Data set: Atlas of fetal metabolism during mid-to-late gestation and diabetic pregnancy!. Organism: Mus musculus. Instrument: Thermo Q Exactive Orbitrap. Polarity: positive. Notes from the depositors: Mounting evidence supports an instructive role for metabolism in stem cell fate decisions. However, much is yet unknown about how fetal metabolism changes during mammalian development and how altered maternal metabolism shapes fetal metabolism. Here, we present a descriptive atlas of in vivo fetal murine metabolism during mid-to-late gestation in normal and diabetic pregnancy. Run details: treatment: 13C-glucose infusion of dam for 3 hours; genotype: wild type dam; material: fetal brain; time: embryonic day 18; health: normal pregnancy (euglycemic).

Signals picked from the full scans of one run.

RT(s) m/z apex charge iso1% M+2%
477 80.9731 7.9e4 - - -
477 154.0437 7.6e4 - - -
477 104.0775 7.5e4 - - -
477 149.0424 6.7e4 - - -
477 86.0513 6.6e4 - - -
477 150.0458 6.5e4 - - -
477 150.0750 6.2e4 - - -
477 105.0614 5.8e4 - - -
477 71.0727 5.6e4 - - -
477 104.1062 5.5e4 - - -
477 106.0646 4.7e4 - - -
480 86.0960 1.3e5 - - -
480 148.0130 1.1e5 - - -
480 359.1466 7.2e4 - - -
483 164.0912 7.3e4 - - -
483 191.1635 7.2e4 - - -
487 301.1259 1.8e5 - - -
487 222.0282 1.3e5 - - -
487 336.1388 1.3e5 - - -
487 582.2089 1.1e5 - - -
487 274.0674 1.1e5 - - -
487 428.1771 9.5e4 - - -
487 144.0651 8.8e4 - - -
487 176.0290 8.2e4 - - -
487 384.1132 7.4e4 - - -
487 176.0771 7.2e4 - - -
490 116.0341 1.9e5 - - -
490 279.1175 1.3e5 - - -
490 177.0996 1.0e5 - - -
490 179.0648 9.4e4 - - -
490 359.1198 8.4e4 - - -
490 113.0709 8.0e4 - - -
490 351.1973 7.5e4 - - -
490 102.1279 6.8e4 - - -
490 177.0518 5.8e4 - - -
490 672.1771 4.4e4 - - -
490 117.0375 4.4e4 - - -
490 306.0920 2.7e4 - - -
490 101.0711 2.6e4 - - -
490 74.0239 2.5e4 - - -
490 129.0656 1.8e4 - - -
493 378.0679 1.7e5 - - -
493 198.0840 1.6e5 - - -
493 246.0786 1.2e5 - - -
493 214.0102 6.8e4 - - -
493 176.1268 5.8e4 - - -
493 264.0466 5.3e4 - - -
493 134.0271 5.0e4 - - -
493 119.0580 5.0e4 - - -
493 298.0955 4.7e4 - - -
493 238.0914 4.5e4 - - -
493 207.0968 3.8e4 - - -
493 101.0347 3.2e4 - - -
493 171.0954 3.0e4 - - -
493 328.1238 2.5e4 - - -
496 511.0943 1.5e5 - - -
496 329.1476 1.4e5 - - -
496 306.0571 1.3e5 1 29 -
496 302.0624 1.2e5 - - -
496 179.1125 8.2e4 - - -
496 387.1893 7.1e4 1 29 -
496 271.1028 5.1e4 - - -
496 270.0994 4.8e4 - - -
496 308.0643 4.5e4 - - -
496 250.0921 4.2e4 - - -
496 118.0468 3.8e4 - - -
496 284.0517 3.4e4 - - -
496 118.0272 2.4e4 - - -
496 259.1125 2.0e4 - - -
496 74.0968 2.0e4 - - -
499 282.1173 1.6e5 - - -
499 356.0856 1.4e5 1 18 -
499 431.0711 1.3e5 - - -
499 310.1117 7.4e4 - - -
499 560.0767 7.3e4 - - -
499 212.1306 6.8e4 - - -
499 365.1040 5.7e4 - - -
499 263.0487 5.5e4 - - -
499 112.0506 5.2e4 - - -
499 187.0183 4.6e4 - - -
499 193.0572 4.2e4 - - -
499 164.0549 3.9e4 - - -
499 198.0124 3.9e4 - - -
499 245.5619 3.4e4 - - -
499 168.0685 3.2e4 - - -
499 189.1126 2.8e4 - - -
499 248.0521 2.7e4 - - -
499 279.1276 2.5e4 - - -
499 306.0744 2.5e4 - - -
499 140.0102 2.3e4 - - -
499 178.0704 2.3e4 - - -
499 263.0864 2.3e4 - - -
499 664.1132 2.2e4 - - -
499 264.0385 2.0e4 - - -
499 247.0918 1.8e4 - - -
499 414.1611 1.8e4 - - -
499 171.0994 1.8e4 - - -
502 360.1486 1.5e5 1 18 -
502 519.1769 9.7e4 1 21 -
502 159.1122 9.0e4 - - -
502 359.0956 3.4e4 - - -
502 249.0627 2.7e4 - - -
502 228.2316 1.5e4 - - -
505 205.0812 1.1e5 - - -
505 630.0691 8.3e4 - - -
505 184.1359 8.3e4 - - -
505 395.1077 6.8e4 - - -
505 234.0241 5.8e4 - - -
505 508.1074 5.4e4 - - -
505 347.0236 5.3e4 - - -
505 442.1837 4.9e4 - - -
505 172.0713 4.2e4 - - -
505 332.1553 3.3e4 - - -
505 157.0967 2.7e4 - - -
505 319.1234 2.5e4 - - -
505 280.1018 2.0e4 - - -
505 422.2031 1.4e4 - - -
505 318.1285 1.3e4 - - -
508 450.0171 1.3e5 - - -
508 423.1290 1.1e5 - - -
508 614.1070 6.7e4 - - -
508 260.0522 6.7e4 - - -
508 613.1029 4.4e4 - - -
508 288.1177 3.0e4 - - -
508 340.0264 3.0e4 - - -
508 630.1301 2.8e4 - - -
508 151.0894 2.6e4 - - -
508 631.1333 2.6e4 - - -
508 193.1329 2.5e4 - - -
508 166.0970 1.8e4 - - -
508 208.1902 1.8e4 - - -
508 343.1225 1.6e4 - - -
511 615.1521 1.5e5 1 29 11
511 491.0308 1.5e5 1 27 14
511 180.0862 9.1e4 - - -
511 255.0635 9.0e4 - - -
511 855.0633 8.6e4 - - -
511 146.9799 4.6e4 - - -
511 422.0344 4.4e4 - - -
511 506.0122 2.2e4 - - -
511 212.3407 1.5e4 - - -
514 146.0266 1.5e5 1 16 29
514 749.1052 1.4e5 1 37 -
514 262.1023 1.1e5 1 17 -
514 890.1236 6.8e4 - - -
514 466.0604 5.4e4 - - -
514 432.0482 5.1e4 - - -
514 450.0034 4.6e4 - - -
514 422.2228 3.8e4 - - -
514 433.0516 3.6e4 - - -
514 591.0362 3.3e4 - - -
514 468.0148 3.1e4 - - -
514 277.1381 3.0e4 - - -
514 214.0137 2.6e4 - - -
514 197.0379 2.5e4 - - -
514 640.1240 2.3e4 - - -
514 244.1171 2.0e4 - - -
514 780.0902 2.0e4 - - -
514 207.1236 1.8e4 - - -
514 166.0641 1.3e4 - - -
514 280.1614 1.2e4 - - -
517 142.0704 1.5e5 - - -
517 184.1395 1.3e5 - - -
517 142.0435 1.3e5 - - -
517 212.1770 1.0e5 - - -
517 175.0821 7.9e4 - - -
517 992.1102 3.6e4 - - -
517 125.0708 3.5e4 - - -
517 382.1326 3.4e4 - - -
517 494.0797 3.3e4 - - -
517 732.0520 3.2e4 - - -
517 156.0969 2.9e4 - - -
517 469.1042 2.8e4 - - -
517 262.0679 2.4e4 - - -
517 349.0726 1.4e4 - - -
521 142.0317 1.8e5 - - -
521 110.0713 1.6e5 - - -
521 241.0480 1.5e5 - - -
521 851.0908 1.3e5 1 20 -
521 235.0917 1.0e5 - - -
521 142.0334 5.5e4 - - -
521 142.0017 5.0e4 - - -
521 157.0735 4.9e4 - - -
521 245.0412 4.6e4 - - -
521 156.0830 3.9e4 - - -
521 156.0555 2.9e4 - - -
521 156.0247 2.6e4 - - -
521 142.0121 2.4e4 - - -
521 380.1566 2.4e4 - - -
521 262.0255 2.1e4 - - -
521 382.0661 2.1e4 - - -
521 104.0722 1.5e4 - - -
524 847.1190 1.1e5 - - -
524 184.1017 1.0e5 - - -
524 220.0029 9.5e4 - - -
524 143.0231 8.0e4 - - -
524 635.5910 7.4e4 - - -
524 146.1646 6.6e4 - - -
524 494.1314 5.6e4 - - -
524 212.0530 5.6e4 - - -
524 646.5815 5.5e4 - - -
524 319.1599 5.1e4 - - -
524 849.1038 4.7e4 - - -
524 576.0720 4.7e4 - - -
524 778.5958 4.1e4 - - -
524 719.0743 3.1e4 - - -
524 312.1305 2.9e4 - - -
524 245.0888 2.9e4 - - -
524 648.5671 2.9e4 - - -
524 179.9817 2.3e4 - - -
524 365.2055 2.1e4 - - -
524 191.1385 1.7e4 - - -
524 117.0697 1.7e4 - - -
524 220.9988 1.5e4 - - -
524 332.1841 1.2e4 - - -
527 446.0450 1.3e5 - - -
527 587.0657 7.0e4 - - -
527 343.0108 7.0e4 - - -
527 250.0501 6.3e4 - - -
527 142.0149 6.0e4 - - -
527 466.0192 5.5e4 - - -
527 212.0744 5.3e4 - - -
527 277.0954 5.2e4 - - -
527 728.0818 4.8e4 - - -
527 142.0492 4.8e4 - - -
527 304.1602 4.4e4 - - -
527 290.1444 3.7e4 - - -
527 246.0482 3.1e4 - - -
527 217.0812 3.0e4 - - -
527 204.1337 2.6e4 - - -
527 283.0281 2.4e4 - - -
527 80.9733 2.0e4 - - -
527 284.0411 1.9e4 - - -
527 431.0897 1.7e4 - - -
527 262.1498 1.4e4 - - -
527 590.1264 1.4e4 - - -
530 349.0530 1.8e5 - - -
530 142.0721 1.1e5 - - -
530 233.1488 1.0e5 - - -
530 232.1396 5.9e4 - - -
530 212.0701 5.6e4 - - -
530 205.0343 5.2e4 - - -
530 219.1331 4.4e4 - - -
530 449.1085 3.6e4 - - -
530 156.0695 3.6e4 - - -
530 409.1202 3.1e4 - - -
530 137.0453 3.1e4 - - -
530 364.0921 2.9e4 - - -
530 559.1557 2.9e4 - - -
530 185.9897 1.4e4 - - -
533 663.0580 8.0e4 - - -
533 142.0083 7.7e4 - - -
533 212.1153 5.5e4 - - -
533 247.1392 4.9e4 - - -
533 490.0716 4.1e4 - - -
533 142.0373 3.5e4 - - -
533 262.1383 3.4e4 - - -
536 149.0827 1.6e5 - - -
536 335.0723 1.4e5 - - -
536 141.9819 8.8e4 - - -
536 465.0766 7.4e4 - - -
536 221.0761 7.2e4 - - -
536 422.9769 4.6e4 - - -
536 522.0393 3.6e4 - - -
536 535.1448 3.2e4 - - -
536 403.0026 2.6e4 - - -
536 209.0586 2.3e4 - - -
536 167.1061 1.3e4 - - -
539 522.2012 1.1e5 1 26 -
539 233.1123 8.5e4 - - -
539 639.1221 7.5e4 1 22 -
539 248.0867 6.4e4 - - -
539 543.0730 6.3e4 - - -
539 88.1124 4.2e4 - - -
539 476.0915 3.5e4 - - -
539 706.5098 3.5e4 - - -
539 308.1063 3.0e4 - - -
539 502.9423 2.9e4 - - -
539 308.0309 2.9e4 - - -
539 729.1027 2.5e4 - - -
539 646.1924 2.5e4 - - -
539 76.0211 1.5e4 - - -
539 279.1003 1.1e4 - - -
542 205.0813 1.3e5 - - -
542 389.1302 9.2e4 - - -
542 106.0500 6.1e4 - - -
542 158.0807 4.7e4 - - -
542 112.0505 4.6e4 - - -
542 135.0478 4.4e4 - - -
542 379.9346 4.1e4 - - -
542 261.9841 3.9e4 - - -
542 122.0810 3.6e4 - - -
542 196.0800 3.5e4 - - -
542 142.0859 3.3e4 - - -
542 179.0480 3.0e4 - - -
542 705.7935 2.9e4 - - -
542 263.0515 2.4e4 - - -
542 291.1110 2.3e4 - - -
542 190.1181 2.2e4 - - -
542 116.0107 2.2e4 - - -
542 329.1553 2.1e4 - - -
542 84.0439 2.1e4 - - -
542 527.1559 2.1e4 - - -
542 301.0156 1.7e4 - - -
542 233.0582 1.6e4 - - -
542 284.1328 1.5e4 - - -
542 93.0652 1.4e4 - - -
542 210.0605 1.4e4 - - -
542 150.0756 1.4e4 - - -
542 77.0218 1.1e4 - - -
546 588.0844 1.3e5 1 18 -
546 618.1968 9.3e4 - - -
546 285.1199 8.7e4 - - -
546 98.9844 6.2e4 - - -
546 617.6956 5.4e4 - - -
546 705.9376 5.2e4 - - -
546 706.3675 5.2e4 - - -
546 203.0619 4.8e4 - - -
546 212.1109 4.2e4 - - -
546 311.0995 4.0e4 1 34 -
546 457.9241 4.0e4 - - -
546 299.9688 4.0e4 - - -
546 109.0284 3.8e4 - - -
546 207.0049 3.8e4 - - -
546 202.9744 3.7e4 - - -
546 459.9004 3.5e4 - - -
546 203.0848 3.5e4 - - -
546 545.0421 3.4e4 - - -
546 244.0656 3.4e4 - - -
546 327.0070 3.2e4 - - -
546 686.0607 2.9e4 - - -
546 285.0921 2.8e4 - - -
546 216.0624 2.6e4 - - -
546 136.0512 2.4e4 - - -
546 346.0393 2.3e4 - - -
546 203.0599 2.2e4 - - -
546 408.0744 2.2e4 - - -
546 618.5724 2.1e4 - - -
546 301.0694 1.8e4 - - -
546 309.0141 1.7e4 - - -
546 405.0641 1.7e4 - - -
546 104.0425 1.7e4 - - -
546 242.1570 1.1e4 - - -
548 194.1170 1.2e5 - - -
548 414.8826 5.2e4 - - -
548 562.1525 5.0e4 - - -
548 256.9268 3.7e4 - - -
548 181.0701 3.7e4 - - -
548 469.0480 3.7e4 - - -
548 249.0455 3.4e4 - - -
548 386.1446 3.3e4 - - -
548 176.9610 3.3e4 - - -
548 198.0757 3.1e4 - - -
548 336.8929 3.0e4 - - -
548 311.0889 2.8e4 - - -
548 279.6850 2.8e4 - - -
548 284.0825 2.7e4 - - -
548 281.0725 2.4e4 - - -
548 166.0859 2.3e4 - - -
548 152.0734 2.1e4 - - -
548 246.0357 2.1e4 - - -
548 298.9919 2.1e4 - - -
548 353.9192 2.1e4 - - -
548 349.0726 2.0e4 - - -
548 276.0733 2.0e4 - - -
548 289.0379 2.0e4 - - -
548 171.0875 1.9e4 - - -
548 358.8746 1.9e4 - - -
548 136.0965 1.8e4 - - -
548 117.0658 1.5e4 - - -
548 497.0558 1.4e4 - - -
548 394.1879 1.4e4 - - -
548 481.0779 1.1e4 - - -
551 212.0604 1.6e5 - - -
551 212.1258 1.4e5 - - -
551 617.8211 1.1e5 2 87 -
551 109.0761 1.1e5 - - -
551 188.1752 8.4e4 - - -
551 282.0994 6.2e4 - - -
551 706.0807 5.9e4 - - -
551 212.1080 5.6e4 - - -
551 228.1224 5.2e4 - - -
551 706.2239 5.1e4 - - -
551 432.0648 4.7e4 - - -
551 195.0872 4.6e4 - - -
551 264.0462 3.5e4 - - -
551 496.9689 2.6e4 - - -
551 333.0851 2.4e4 - - -
551 110.0794 2.4e4 - - -
551 277.0494 2.2e4 - - -
551 244.1170 2.1e4 - - -
551 308.1450 2.0e4 - - -
551 182.0808 1.7e4 - - -
551 121.0688 1.7e4 - - -
551 221.0110 1.7e4 - - -
551 260.0434 1.6e4 - - -
551 286.0277 1.6e4 - - -
551 472.1227 1.6e4 - - -
551 287.0320 1.5e4 - - -
551 152.0702 1.5e4 - - -
